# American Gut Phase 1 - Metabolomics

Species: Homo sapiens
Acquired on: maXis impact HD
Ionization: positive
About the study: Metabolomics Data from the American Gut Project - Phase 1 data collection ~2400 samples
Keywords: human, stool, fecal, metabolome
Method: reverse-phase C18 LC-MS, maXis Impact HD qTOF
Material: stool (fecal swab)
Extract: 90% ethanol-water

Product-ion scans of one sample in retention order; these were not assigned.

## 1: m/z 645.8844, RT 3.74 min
Peak m/z & Abund \\
645.8853 & 1000 \\
133.0859 & 495 \\
89.0607 & 432 \\
643.4069 & 409 \\
643.9141 & 394 \\
177.1111 & 346 \\
637.8683 & 307 \\
634.8940 & 189 \\
637.3672 & 125 \\
221.1370 & 103 \\
635.3926 & 101 \\
210.1190 & 86 \\
276.1536 & 86 \\
144.0771 & 85 \\
638.3834 & 79 \\
643.2493 & 73 \\
635.8970 & 53 \\
309.1888 & 53 \\

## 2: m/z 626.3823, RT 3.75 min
Peak m/z & Abund \\
623.0332 & 1000 \\
624.0354 & 321 \\
133.0852 & 146 \\
177.1106 & 106 \\
89.0612 & 105 \\
221.1388 & 80 \\
245.9384 & 54 \\
265.1652 & 43 \\
541.0066 & 42 \\
622.0341 & 40 \\

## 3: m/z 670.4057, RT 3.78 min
Peak m/z & Abund \\
667.8982 & 1000 \\
177.1114 & 995 \\
89.0604 & 907 \\
133.0855 & 830 \\
668.3989 & 550 \\
221.1401 & 513 \\
243.1523 & 502 \\
199.1255 & 283 \\
659.3868 & 231 \\
265.1605 & 225 \\
667.3673 & 213 \\
155.1004 & 211 \\
659.8882 & 191 \\
131.0688 & 173 \\
87.0461 & 152 \\
441.2674 & 146 \\
144.0749 & 133 \\
254.1422 & 133 \\

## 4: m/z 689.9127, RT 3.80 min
Peak m/z & Abund \\
689.9104 & 1000 \\
133.0841 & 681 \\
681.3992 & 513 \\
89.0611 & 489 \\
687.4348 & 449 \\
687.9318 & 370 \\
177.1087 & 193 \\
166.0906 & 181 \\
678.9185 & 181 \\
679.9477 & 152 \\
687.2967 & 150 \\
670.9076 & 146 \\
679.4180 & 144 \\
682.3957 & 139 \\
681.8916 & 137 \\
175.0949 & 110 \\
353.2112 & 103 \\
670.3954 & 101 \\

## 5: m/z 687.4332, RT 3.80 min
Peak m/z & Abund \\
687.4414 & 1000 \\
177.1112 & 536 \\
681.4006 & 364 \\
133.0874 & 355 \\
678.9318 & 281 \\
166.0891 & 237 \\
317.7013 & 234 \\
175.0960 & 175 \\
89.0592 & 172 \\
682.4151 & 160 \\
685.2504 & 145 \\
125.0896 & 133 \\
188.0977 & 133 \\
277.1111 & 121 \\
87.0471 & 112 \\
124.8399 & 112 \\
155.1001 & 109 \\
157.0865 & 109 \\

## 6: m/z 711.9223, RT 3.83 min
Peak m/z & Abund \\
133.0851 & 1000 \\
89.0607 & 735 \\
711.9221 & 629 \\
709.4510 & 523 \\
177.1114 & 315 \\
703.9160 & 245 \\
703.4144 & 240 \\
700.9517 & 214 \\
709.9586 & 173 \\
87.0456 & 148 \\
153.0807 & 148 \\
144.0761 & 145 \\
665.3322 & 134 \\
132.9705 & 114 \\
221.1372 & 111 \\
276.1520 & 111 \\
124.0785 & 109 \\
193.0492 & 106 \\

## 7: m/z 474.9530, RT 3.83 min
Peak m/z & Abund \\
133.0849 & 1000 \\
89.0606 & 958 \\
177.1135 & 560 \\
124.0806 & 366 \\
199.1281 & 250 \\
102.0677 & 227 \\
146.0952 & 211 \\
221.1400 & 197 \\
80.0552 & 134 \\
87.0462 & 129 \\
155.0982 & 126 \\
178.1138 & 105 \\
117.0906 & 101 \\
188.1015 & 101 \\
243.1525 & 65 \\
219.1141 & 58 \\
131.0748 & 55 \\
190.0937 & 55 \\

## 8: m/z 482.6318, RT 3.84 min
Peak m/z & Abund \\
89.0603 & 1000 \\
133.0858 & 812 \\
177.1122 & 666 \\
155.0978 & 318 \\
166.0892 & 276 \\
124.0819 & 259 \\
221.1373 & 234 \\
243.1482 & 217 \\
102.0701 & 211 \\
199.1224 & 184 \\
146.0954 & 150 \\
265.1635 & 144 \\
188.1012 & 144 \\
144.0760 & 139 \\
178.1155 & 101 \\
168.1077 & 90 \\
210.1121 & 89 \\
232.1269 & 87 \\

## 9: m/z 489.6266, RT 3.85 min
Peak m/z & Abund \\
133.0849 & 1000 \\
89.0615 & 938 \\
177.1116 & 798 \\
210.1164 & 377 \\
221.1359 & 279 \\
144.0798 & 264 \\
199.1286 & 257 \\
80.0542 & 231 \\
166.0922 & 199 \\
232.1277 & 199 \\
254.1429 & 185 \\
107.0717 & 154 \\
416.2109 & 139 \\
188.1046 & 137 \\
298.6795 & 132 \\
102.0691 & 123 \\
241.8222 & 123 \\
211.1091 & 115 \\

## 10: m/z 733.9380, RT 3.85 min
Peak m/z & Abund \\
731.4531 & 1000 \\
733.9380 & 878 \\
89.0612 & 790 \\
133.0859 & 522 \\
722.9462 & 404 \\
723.4534 & 314 \\
731.9607 & 300 \\
725.9359 & 223 \\
142.0906 & 196 \\
221.1370 & 190 \\
725.3840 & 184 \\
725.4430 & 181 \\
177.1106 & 175 \\
265.1655 & 128 \\
699.9688 & 125 \\
298.1740 & 122 \\
726.4258 & 119 \\
144.0799 & 113 \\

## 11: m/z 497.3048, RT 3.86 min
Peak m/z & Abund \\
133.0850 & 1000 \\
89.0602 & 900 \\
177.1112 & 806 \\
188.1045 & 353 \\
166.0904 & 320 \\
210.1167 & 311 \\
144.0787 & 282 \\
155.0981 & 282 \\
221.1377 & 262 \\
124.0813 & 251 \\
199.1254 & 228 \\
254.1422 & 224 \\
80.0560 & 210 \\
146.0952 & 207 \\
265.1656 & 187 \\
102.0681 & 173 \\
283.1726 & 160 \\
168.1080 & 156 \\

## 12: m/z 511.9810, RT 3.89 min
Peak m/z & Abund \\
133.0856 & 1000 \\
89.0605 & 833 \\
177.1118 & 611 \\
155.0997 & 307 \\
221.1387 & 303 \\
188.1026 & 277 \\
166.0912 & 240 \\
124.0820 & 222 \\
102.0676 & 210 \\
215.1268 & 191 \\
87.0422 & 175 \\
146.0937 & 171 \\
144.0760 & 169 \\
199.1281 & 153 \\
80.0560 & 137 \\
254.1414 & 131 \\
210.1170 & 126 \\
134.0914 & 122 \\

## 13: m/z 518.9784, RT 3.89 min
Peak m/z & Abund \\
133.0856 & 1000 \\
188.1036 & 719 \\
89.0605 & 644 \\
177.1103 & 603 \\
166.0864 & 561 \\
144.0751 & 419 \\
124.0795 & 339 \\
221.1382 & 330 \\
155.0968 & 327 \\
102.0693 & 310 \\
199.1240 & 247 \\
168.1104 & 223 \\
80.0558 & 134 \\
131.0640 & 131 \\
257.8400 & 129 \\
283.1820 & 127 \\
254.1412 & 123 \\
298.1715 & 123 \\

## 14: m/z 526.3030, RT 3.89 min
Peak m/z & Abund \\
89.0621 & 1000 \\
210.1155 & 832 \\
177.1115 & 767 \\
133.0860 & 676 \\
221.1391 & 589 \\
166.0890 & 492 \\
144.0759 & 395 \\
243.1560 & 337 \\
254.1438 & 327 \\
137.0641 & 294 \\
188.1033 & 269 \\
518.9592 & 256 \\
232.1222 & 246 \\
520.6335 & 240 \\
481.2670 & 233 \\
294.8266 & 214 \\
87.0469 & 201 \\
124.0835 & 201 \\

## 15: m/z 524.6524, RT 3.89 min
Peak m/z & Abund \\
133.0854 & 1000 \\
177.1093 & 605 \\
89.0597 & 596 \\
144.0775 & 447 \\
124.0805 & 349 \\
254.1440 & 329 \\
221.1188 & 256 \\
102.0685 & 246 \\
221.1387 & 246 \\
166.0885 & 239 \\
243.1532 & 203 \\
309.1690 & 201 \\
301.8480 & 198 \\
155.0992 & 178 \\
298.1725 & 176 \\
520.6213 & 176 \\
518.6232 & 156 \\
174.0730 & 138 \\

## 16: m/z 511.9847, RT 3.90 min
Peak m/z & Abund \\
133.0861 & 1000 \\
89.0607 & 963 \\
177.1112 & 606 \\
166.0894 & 487 \\
155.0981 & 341 \\
232.1212 & 209 \\
124.0819 & 205 \\
134.0882 & 191 \\
146.0940 & 187 \\
243.1515 & 172 \\
210.1164 & 150 \\
188.1028 & 142 \\
257.8181 & 127 \\
283.1758 & 127 \\
103.0411 & 125 \\
175.0929 & 121 \\
144.0759 & 119 \\
131.0689 & 113 \\

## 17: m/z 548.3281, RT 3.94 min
Peak m/z & Abund \\
89.0596 & 1000 \\
133.0862 & 868 \\
177.1128 & 543 \\
188.1039 & 391 \\
210.1150 & 239 \\
221.1408 & 220 \\
232.1294 & 216 \\
124.0840 & 195 \\
166.0900 & 179 \\
117.0925 & 140 \\
102.0687 & 130 \\
144.0796 & 117 \\
250.8012 & 117 \\
212.1391 & 115 \\
199.1278 & 105 \\
545.1290 & 101 \\
277.0977 & 97 \\
146.0946 & 95 \\

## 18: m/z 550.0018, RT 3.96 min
Peak m/z & Abund \\
89.0608 & 1000 \\
133.0858 & 861 \\
177.1104 & 709 \\
199.1246 & 354 \\
124.0800 & 332 \\
221.1387 & 325 \\
155.0983 & 204 \\
146.0932 & 195 \\
80.0556 & 109 \\
102.0697 & 92 \\
265.1715 & 79 \\
131.0685 & 72 \\
117.0903 & 70 \\
134.0886 & 69 \\
188.1039 & 69 \\
164.1036 & 64 \\
190.1199 & 61 \\
168.1045 & 58 \\

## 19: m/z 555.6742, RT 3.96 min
Peak m/z & Abund \\
133.0844 & 1000 \\
89.0593 & 812 \\
177.1110 & 639 \\
124.0798 & 290 \\
102.0678 & 274 \\
117.0929 & 271 \\
87.0464 & 243 \\
221.1390 & 236 \\
199.1268 & 196 \\
265.1660 & 177 \\
188.0990 & 165 \\
166.0882 & 163 \\
232.1302 & 149 \\
155.1000 & 146 \\
90.0625 & 137 \\
254.1436 & 130 \\
134.0885 & 120 \\
146.1030 & 120 \\

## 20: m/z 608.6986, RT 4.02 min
Peak m/z & Abund \\
133.0857 & 1000 \\
89.0611 & 679 \\
177.1114 & 548 \\
199.1236 & 323 \\
124.0813 & 261 \\
265.1649 & 202 \\
221.1391 & 191 \\
243.1486 & 182 \\
155.1009 & 163 \\
102.0695 & 141 \\
283.1753 & 123 \\
146.0893 & 122 \\
208.1429 & 107 \\
80.0554 & 103 \\
87.0456 & 97 \\
607.0291 & 81 \\
178.1156 & 75 \\
144.0770 & 73 \\

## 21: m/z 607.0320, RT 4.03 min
Peak m/z & Abund \\
133.0855 & 1000 \\
89.0614 & 408 \\
177.1129 & 361 \\
155.1001 & 249 \\
124.0798 & 232 \\
102.0682 & 176 \\
146.0964 & 159 \\
265.1635 & 145 \\
243.1532 & 122 \\
80.0559 & 121 \\
221.1344 & 102 \\
199.1245 & 94 \\
210.1161 & 93 \\
479.2533 & 82 \\
232.1324 & 81 \\
605.2597 & 81 \\
309.1915 & 62 \\
604.3265 & 58 \\

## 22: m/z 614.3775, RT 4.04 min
Peak m/z & Abund \\
89.0599 & 1000 \\
133.0863 & 745 \\
199.1237 & 411 \\
166.0879 & 402 \\
180.1035 & 302 \\
177.1149 & 271 \\
124.0792 & 206 \\
188.1076 & 206 \\
199.0963 & 193 \\
87.0480 & 165 \\
144.0782 & 165 \\
181.1058 & 159 \\
593.9944 & 156 \\
612.2139 & 153 \\
249.1449 & 140 \\
175.0919 & 137 \\
327.8340 & 137 \\
555.2452 & 137 \\

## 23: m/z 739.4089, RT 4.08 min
Peak m/z & Abund \\
739.4045 & 1000 \\
215.1278 & 210 \\
133.0898 & 122 \\
155.0958 & 108 \\
428.2726 & 98 \\
216.1289 & 94 \\
175.1124 & 80 \\
243.1433 & 80 \\
195.9805 & 76 \\
514.1230 & 76 \\
169.0843 & 74 \\
562.0073 & 72 \\
646.2191 & 72 \\
380.6551 & 68 \\
709.6832 & 66 \\
717.2961 & 66 \\
89.0641 & 62 \\
736.4625 & 62 \\

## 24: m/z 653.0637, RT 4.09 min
Peak m/z & Abund \\
89.0588 & 1000 \\
133.0863 & 612 \\
177.1112 & 307 \\
155.0989 & 246 \\
221.1380 & 221 \\
124.0818 & 156 \\
649.3914 & 154 \\
188.1047 & 140 \\
105.0674 & 137 \\
309.1912 & 123 \\
531.1569 & 123 \\
265.1722 & 117 \\
168.1045 & 115 \\
87.0461 & 109 \\
329.8714 & 109 \\
103.0393 & 106 \\
256.8344 & 106 \\
514.3043 & 106 \\

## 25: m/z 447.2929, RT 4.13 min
Peak m/z & Abund \\
447.2919 & 1000 \\
428.3141 & 868 \\
429.3166 & 276 \\
430.3297 & 195 \\
128.0709 & 78 \\
427.3131 & 72 \\
271.2030 & 63 \\
431.3329 & 54 \\
161.1356 & 39 \\

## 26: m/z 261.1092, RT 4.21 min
Peak m/z & Abund \\
261.1089 & 1000 \\
214.2151 & 20 \\
88.0761 & 7 \\

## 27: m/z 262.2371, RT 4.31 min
Peak m/z & Abund \\
262.2359 & 1000 \\
214.2134 & 167 \\
118.0853 & 67 \\
195.0121 & 57 \\
172.9888 & 46 \\
189.0886 & 45 \\
122.0715 & 43 \\
239.0355 & 43 \\
215.2154 & 40 \\
207.9276 & 33 \\
193.0022 & 31 \\
200.1986 & 31 \\

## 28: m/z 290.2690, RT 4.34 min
Peak m/z & Abund \\
290.2672 & 1000 \\
228.2307 & 349 \\
229.2305 & 48 \\
227.2016 & 38 \\
272.2590 & 34 \\
228.0450 & 27 \\
288.2840 & 24 \\
211.1068 & 23 \\
169.1217 & 20 \\
213.1422 & 20 \\
204.1464 & 19 \\
103.0937 & 18 \\
285.1113 & 18 \\
129.0658 & 17 \\
181.1635 & 17 \\
228.1956 & 15 \\

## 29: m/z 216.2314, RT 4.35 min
Peak m/z & Abund \\
216.2311 & 1000 \\
198.2267 & 40 \\
199.2207 & 30 \\
95.0876 & 29 \\
155.1092 & 26 \\
85.1033 & 25 \\
150.9465 & 25 \\
198.1862 & 25 \\
86.1082 & 24 \\
114.9448 & 23 \\
131.0146 & 22 \\
147.0604 & 22 \\
174.9557 & 22 \\

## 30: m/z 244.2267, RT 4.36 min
Peak m/z & Abund \\
244.2259 & 1000 \\
226.2139 & 851 \\
106.0922 & 124 \\
227.2206 & 98 \\
227.1395 & 74 \\
228.2271 & 52 \\
221.1017 & 46 \\
161.1350 & 43 \\
226.1492 & 43 \\
153.0515 & 41 \\
102.0900 & 38 \\
171.1346 & 38 \\
100.0739 & 34 \\

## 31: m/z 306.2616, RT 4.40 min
Peak m/z & Abund \\
306.2626 & 1000 \\
214.2135 & 108 \\
258.2389 & 108 \\
162.1108 & 71 \\
178.0679 & 59 \\
165.0680 & 45 \\
215.2246 & 42 \\
132.0998 & 40 \\
172.1633 & 37 \\
244.2213 & 37 \\
144.0412 & 36 \\
166.1145 & 36 \\
217.0788 & 36 \\
259.2496 & 36 \\
261.0785 & 34 \\
88.0731 & 33 \\
151.1098 & 33 \\
170.1859 & 33 \\

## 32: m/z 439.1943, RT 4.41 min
Peak m/z & Abund \\
439.1921 & 1000 \\
379.1687 & 376 \\
437.1823 & 182 \\
133.1022 & 153 \\
193.1289 & 112 \\
436.4849 & 103 \\
152.0667 & 97 \\
380.1891 & 97 \\
393.1058 & 91 \\
419.9186 & 88 \\
122.1033 & 82 \\
149.0598 & 82 \\
378.1826 & 82 \\
416.1538 & 82 \\
380.2449 & 79 \\
159.1151 & 74 \\
353.1991 & 74 \\
409.1421 & 71 \\

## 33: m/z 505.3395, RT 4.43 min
Peak m/z & Abund \\
505.3354 & 1000 \\
133.0842 & 95 \\
179.1413 & 85 \\
184.1779 & 85 \\
161.1319 & 83 \\
231.1256 & 83 \\
297.2175 & 83 \\
469.3137 & 78 \\
123.0902 & 75 \\
166.0922 & 75 \\
458.9515 & 73 \\
470.0510 & 73 \\
369.1673 & 70 \\
210.1088 & 65 \\
342.1262 & 65 \\
366.2997 & 65 \\
142.0742 & 62 \\
161.0023 & 62 \\

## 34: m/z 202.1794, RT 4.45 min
Peak m/z & Abund \\
202.1792 & 1000 \\
174.1853 & 281 \\
184.1693 & 108 \\
175.1882 & 33 \\
156.1748 & 26 \\
185.1736 & 12 \\
184.2021 & 12 \\

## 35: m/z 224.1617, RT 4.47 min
Peak m/z & Abund \\
224.1612 & 1000 \\
76.0499 & 58 \\
145.0661 & 55 \\
81.0703 & 48 \\
209.0313 & 45 \\
160.9905 & 40 \\

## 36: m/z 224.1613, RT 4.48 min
Peak m/z & Abund \\
224.1601 & 1000 \\
184.0909 & 47 \\
105.0353 & 35 \\
123.0770 & 31 \\
124.0734 & 28 \\
189.1633 & 24 \\
220.8606 & 22 \\
199.9610 & 19 \\
202.1833 & 19 \\
207.8796 & 19 \\

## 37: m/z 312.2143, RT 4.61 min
Peak m/z & Abund \\
312.2132 & 1000 \\
107.0926 & 113 \\
249.0631 & 97 \\
251.1951 & 97 \\
280.0501 & 97 \\
120.0880 & 94 \\
293.2123 & 90 \\
113.0597 & 83 \\
177.1287 & 64 \\
86.0941 & 54 \\
153.1256 & 54 \\
227.0154 & 54 \\
224.1934 & 52 \\
306.2967 & 52 \\
295.1561 & 50 \\
294.1038 & 47 \\
111.1052 & 45 \\
247.2083 & 45 \\

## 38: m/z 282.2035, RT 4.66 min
Peak m/z & Abund \\
282.2021 & 1000 \\
99.9869 & 82 \\
135.1175 & 75 \\
141.0172 & 75 \\
195.1745 & 62 \\
79.0544 & 55 \\
157.1003 & 50 \\
156.9510 & 45 \\
215.9828 & 40 \\

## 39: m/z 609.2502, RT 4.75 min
Peak m/z & Abund \\
609.2564 & 1000 \\
607.3970 & 277 \\
102.0709 & 201 \\
549.2401 & 193 \\
227.1428 & 158 \\
489.2117 & 140 \\
183.1375 & 120 \\
177.1120 & 112 \\
310.2067 & 102 \\
165.1075 & 99 \\
287.8472 & 89 \\
533.5017 & 86 \\
289.1645 & 84 \\
443.2274 & 84 \\
546.2969 & 79 \\
490.2176 & 76 \\
337.0765 & 71 \\
550.2372 & 71 \\

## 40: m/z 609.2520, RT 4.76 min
Peak m/z & Abund \\
609.2536 & 1000 \\
549.2263 & 329 \\
89.0624 & 222 \\
607.4073 & 218 \\
606.3140 & 176 \\
143.0844 & 166 \\
307.8528 & 150 \\
80.0538 & 130 \\
183.1188 & 124 \\
227.1382 & 117 \\
530.3503 & 111 \\
121.0652 & 107 \\
321.1363 & 107 \\
185.1373 & 101 \\
489.2030 & 98 \\
133.0129 & 94 \\
342.1232 & 94 \\
364.9899 & 94 \\

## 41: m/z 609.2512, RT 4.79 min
Peak m/z & Abund \\
609.2543 & 1000 \\
607.4111 & 228 \\
489.2097 & 185 \\
606.8345 & 167 \\
298.1764 & 161 \\
143.0881 & 148 \\
569.2977 & 120 \\
579.9445 & 120 \\
430.2311 & 114 \\
561.3543 & 114 \\
169.0977 & 111 \\
399.1519 & 105 \\
489.1347 & 105 \\
309.1436 & 99 \\
177.1043 & 96 \\
605.6376 & 93 \\
448.1546 & 89 \\
267.0973 & 86 \\

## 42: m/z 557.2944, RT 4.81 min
Peak m/z & Abund \\
557.2953 & 1000 \\
117.0898 & 223 \\
541.3866 & 157 \\
449.1920 & 76 \\
87.0449 & 74 \\
431.2663 & 74 \\
175.1371 & 73 \\
233.1825 & 64 \\
197.1406 & 62 \\
380.1652 & 62 \\
331.8196 & 60 \\
177.1137 & 59 \\
554.2667 & 53 \\
133.0853 & 51 \\
131.0647 & 48 \\
503.0260 & 47 \\
555.3217 & 47 \\
263.0880 & 45 \\

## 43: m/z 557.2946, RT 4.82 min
Peak m/z & Abund \\
557.2943 & 1000 \\
541.3998 & 65 \\
291.2112 & 47 \\
275.8255 & 36 \\
144.0786 & 34 \\
175.1358 & 33 \\
242.0597 & 27 \\
116.0819 & 25 \\
227.1372 & 25 \\
307.0231 & 24 \\
219.1176 & 22 \\
258.9918 & 22 \\
198.0661 & 20 \\
236.9615 & 20 \\
315.1443 & 20 \\
468.9541 & 20 \\
481.2546 & 20 \\
87.0430 & 19 \\

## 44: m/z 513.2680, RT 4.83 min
Peak m/z & Abund \\
513.2690 & 1000 \\
439.3356 & 95 \\
117.0722 & 89 \\
327.2709 & 87 \\
424.1828 & 87 \\
325.1699 & 84 \\
253.0685 & 78 \\
275.2043 & 78 \\
457.3522 & 75 \\
510.1507 & 75 \\
510.2532 & 73 \\
237.0968 & 70 \\
284.1427 & 70 \\
327.0385 & 70 \\
511.2170 & 70 \\
511.2532 & 70 \\
324.0703 & 67 \\
496.1602 & 67 \\

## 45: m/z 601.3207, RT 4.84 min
Peak m/z & Abund \\
601.3214 & 1000 \\
599.2678 & 105 \\
568.3203 & 77 \\
467.2280 & 69 \\
145.1006 & 61 \\
282.9262 & 61 \\
242.1343 & 57 \\
154.9915 & 56 \\
415.0271 & 54 \\
87.0467 & 53 \\
117.0546 & 51 \\
124.0832 & 51 \\
313.1890 & 51 \\
598.3466 & 51 \\
381.2073 & 49 \\
433.8986 & 49 \\
598.0040 & 49 \\
161.1384 & 48 \\

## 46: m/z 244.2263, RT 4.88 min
Peak m/z & Abund \\
244.2255 & 1000 \\
198.2203 & 157 \\
171.0354 & 59 \\
212.1467 & 55 \\
183.0666 & 52 \\
223.1209 & 47 \\
226.2138 & 46 \\
182.9409 & 40 \\
220.0288 & 39 \\
134.0110 & 37 \\
113.0590 & 32 \\
161.0990 & 32 \\
215.0175 & 27 \\

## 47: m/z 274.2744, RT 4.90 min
Peak m/z & Abund \\
274.2722 & 1000 \\
256.2672 & 124 \\
195.0245 & 83 \\
151.1493 & 78 \\
257.1833 & 78 \\
102.0912 & 59 \\
177.1542 & 55 \\
227.9465 & 52 \\
147.0417 & 50 \\
175.1093 & 45 \\
212.8979 & 43 \\
213.0428 & 43 \\
257.1445 & 43 \\
228.2263 & 38 \\

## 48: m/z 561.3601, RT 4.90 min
Peak m/z & Abund \\
561.3595 & 1000 \\
265.1479 & 73 \\
545.3032 & 71 \\
205.1626 & 67 \\
175.1379 & 65 \\
406.2458 & 65 \\
527.6821 & 65 \\
258.8964 & 63 \\
143.1076 & 58 \\
231.1026 & 58 \\
321.2001 & 58 \\
321.2468 & 56 \\
559.3516 & 54 \\
214.1511 & 48 \\
284.2201 & 44 \\
451.2185 & 44 \\
558.1976 & 44 \\
208.0162 & 42 \\

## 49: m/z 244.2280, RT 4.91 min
Peak m/z & Abund \\
244.2245 & 1000 \\
199.2378 & 132 \\
123.0408 & 105 \\
198.2252 & 93 \\
156.0935 & 78 \\
242.1848 & 72 \\
76.0405 & 69 \\
111.1234 & 69 \\
100.0774 & 63 \\
203.8746 & 60 \\
227.1751 & 48 \\

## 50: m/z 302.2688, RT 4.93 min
Peak m/z & Abund \\
302.2677 & 1000 \\
256.2625 & 326 \\
257.2607 & 160 \\
172.0960 & 117 \\
284.2686 & 83 \\
130.0865 & 79 \\
167.1400 & 71 \\
154.0848 & 69 \\
285.2546 & 51 \\
266.2437 & 44 \\
284.2188 & 44 \\
174.0935 & 42 \\
113.0956 & 39 \\
257.0230 & 39 \\
300.2440 & 39 \\
84.9624 & 37 \\
85.1010 & 36 \\
240.8752 & 33 \\

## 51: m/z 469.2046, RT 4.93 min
Peak m/z & Abund \\
469.2025 & 1000 \\
409.1820 & 445 \\
147.1165 & 355 \\
467.2266 & 120 \\
410.1795 & 55 \\
148.1141 & 52 \\
349.1961 & 51 \\
91.0569 & 48 \\
350.1622 & 47 \\
165.1214 & 45 \\
349.1502 & 44 \\
259.8350 & 43 \\
395.9717 & 43 \\
188.1529 & 41 \\
227.1460 & 41 \\
334.9459 & 40 \\
407.1994 & 39 \\
403.3287 & 35 \\

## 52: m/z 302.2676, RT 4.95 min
Peak m/z & Abund \\
302.2675 & 1000 \\
284.2567 & 305 \\
256.2646 & 270 \\
88.0753 & 208 \\
257.2663 & 58 \\
83.0480 & 54 \\
172.0952 & 54 \\
285.2701 & 53 \\
134.0831 & 51 \\
168.9464 & 51 \\
219.0239 & 51 \\
212.2331 & 43 \\
190.1019 & 38 \\
241.1659 & 38 \\
97.1043 & 36 \\
168.1006 & 36 \\
270.2379 & 36 \\
256.8438 & 35 \\

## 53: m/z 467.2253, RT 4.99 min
Peak m/z & Abund \\
467.2219 & 1000 \\
147.1151 & 265 \\
407.2119 & 253 \\
133.0989 & 172 \\
347.1863 & 162 \\
391.1443 & 144 \\
465.2563 & 140 \\
229.1201 & 138 \\
171.1354 & 133 \\
387.2042 & 101 \\
207.1359 & 99 \\
408.2096 & 94 \\
349.1572 & 92 \\
187.1451 & 84 \\
465.2138 & 70 \\
409.1859 & 60 \\
107.0821 & 58 \\
205.1640 & 57 \\

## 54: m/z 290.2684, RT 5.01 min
Peak m/z & Abund \\
290.2678 & 1000 \\
242.2487 & 229 \\
243.2487 & 42 \\
118.0877 & 20 \\
122.0806 & 12 \\
123.0852 & 10 \\
88.0787 & 10 \\

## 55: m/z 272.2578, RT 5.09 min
Peak m/z & Abund \\
272.2560 & 1000 \\
254.2465 & 994 \\
255.2542 & 155 \\
256.2593 & 122 \\
168.7944 & 53 \\
242.1313 & 48 \\
100.0465 & 42 \\
100.0738 & 42 \\
255.1773 & 42 \\
86.0636 & 41 \\

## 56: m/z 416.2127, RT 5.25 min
Peak m/z & Abund \\
119.0856 & 1000 \\
120.0876 & 136 \\
135.0804 & 116 \\
281.1395 & 56 \\

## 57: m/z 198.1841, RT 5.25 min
Peak m/z & Abund \\
198.1850 & 1000 \\
179.1109 & 101 \\
135.1149 & 64 \\
139.0523 & 54 \\
151.0700 & 52 \\

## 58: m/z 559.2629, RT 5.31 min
Peak m/z & Abund \\
559.2555 & 1000 \\
440.2236 & 951 \\
250.1005 & 603 \\
441.2283 & 313 \\
292.1480 & 311 \\
276.1151 & 292 \\
466.2049 & 227 \\
422.2118 & 213 \\
293.1582 & 196 \\
259.1661 & 119 \\
179.0900 & 105 \\
157.1007 & 100 \\
158.1049 & 96 \\
252.1155 & 93 \\
251.1631 & 91 \\
316.1541 & 89 \\
362.1501 & 89 \\
448.1949 & 89 \\

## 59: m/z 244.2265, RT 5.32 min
Peak m/z & Abund \\
244.2257 & 1000 \\
202.2150 & 613 \\
226.2189 & 115 \\
203.2183 & 111 \\
87.0450 & 57 \\
184.2044 & 51 \\
185.2107 & 35 \\
123.1162 & 32 \\

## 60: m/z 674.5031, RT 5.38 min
Peak m/z & Abund \\
674.4991 & 1000 \\
358.1476 & 737 \\
357.1483 & 432 \\
360.1457 & 381 \\
359.1526 & 365 \\
361.1560 & 339 \\
133.0953 & 288 \\
121.1050 & 246 \\
155.0090 & 246 \\
167.0799 & 246 \\
658.4901 & 246 \\
254.2524 & 229 \\
229.1832 & 220 \\
272.2470 & 220 \\
282.1234 & 220 \\
288.1252 & 220 \\
330.2091 & 220 \\
407.1562 & 220 \\
